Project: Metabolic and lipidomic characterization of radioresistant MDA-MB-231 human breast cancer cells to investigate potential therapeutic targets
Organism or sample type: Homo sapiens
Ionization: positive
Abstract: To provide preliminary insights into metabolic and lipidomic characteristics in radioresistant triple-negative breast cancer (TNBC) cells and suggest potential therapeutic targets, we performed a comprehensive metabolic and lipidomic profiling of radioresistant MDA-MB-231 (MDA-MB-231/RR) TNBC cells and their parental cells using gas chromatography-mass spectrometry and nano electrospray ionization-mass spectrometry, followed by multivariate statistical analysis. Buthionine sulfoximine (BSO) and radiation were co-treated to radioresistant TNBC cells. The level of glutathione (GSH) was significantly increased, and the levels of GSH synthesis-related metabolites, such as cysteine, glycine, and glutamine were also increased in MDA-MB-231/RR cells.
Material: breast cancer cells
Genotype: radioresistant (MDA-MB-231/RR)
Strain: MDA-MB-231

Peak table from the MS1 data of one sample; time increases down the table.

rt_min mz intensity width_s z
1.69 706.5 2.6e4 3 1
1.69 1037.3 2.2e4 1 -
1.69 1042.4 2.0e4 2 1
1.69 721.4 2.7e4 7 -
1.69 1042.5 2.1e4 2 -
1.69 719.9 2.2e4 1 -
1.69 813.5 2.1e4 11 -
1.69 809.7 2.1e4 4 -
1.69 735.0 2.1e4 2 -
1.69 680.2 2.0e4 2 1
1.69 829.8 2.3e4 1 -
1.69 718.5 2.3e4 1 -
1.69 811.7 2.2e4 5 -
1.69 1168.7 2.2e4 1 -
1.69 580.8 2.1e4 3 -
1.69 702.6 2.0e4 4 -
1.69 598.9 2.0e4 6 -
1.69 611.5 4.0e4 6 -
1.69 836.3 3.5e4 1 -
1.69 1118.2 2.4e4 1 -
1.69 591.4 2.2e4 8 -
1.70 608.4 4.3e4 1 -
1.70 593.7 3.6e4 3 -
1.70 613.2 2.9e4 4 -
1.70 747.4 2.4e4 5 -
1.70 504.6 2.2e4 2 -
1.70 836.3 2.2e4 9 -
1.70 775.2 3.4e4 8 -
1.70 613.0 3.1e4 9 -
1.70 986.3 2.9e4 8 -
1.70 810.5 2.9e4 9 -
1.70 795.7 2.6e4 8 -
1.70 687.5 2.4e4 19 -
1.70 748.4 2.2e4 4 1
1.70 616.7 2.1e4 4 -
1.70 537.2 2.0e4 10 -
1.70 796.0 2.0e4 4 -
1.70 759.2 3.7e4 7 -
1.70 703.6 2.8e4 10 -
1.70 565.0 2.6e4 1 -
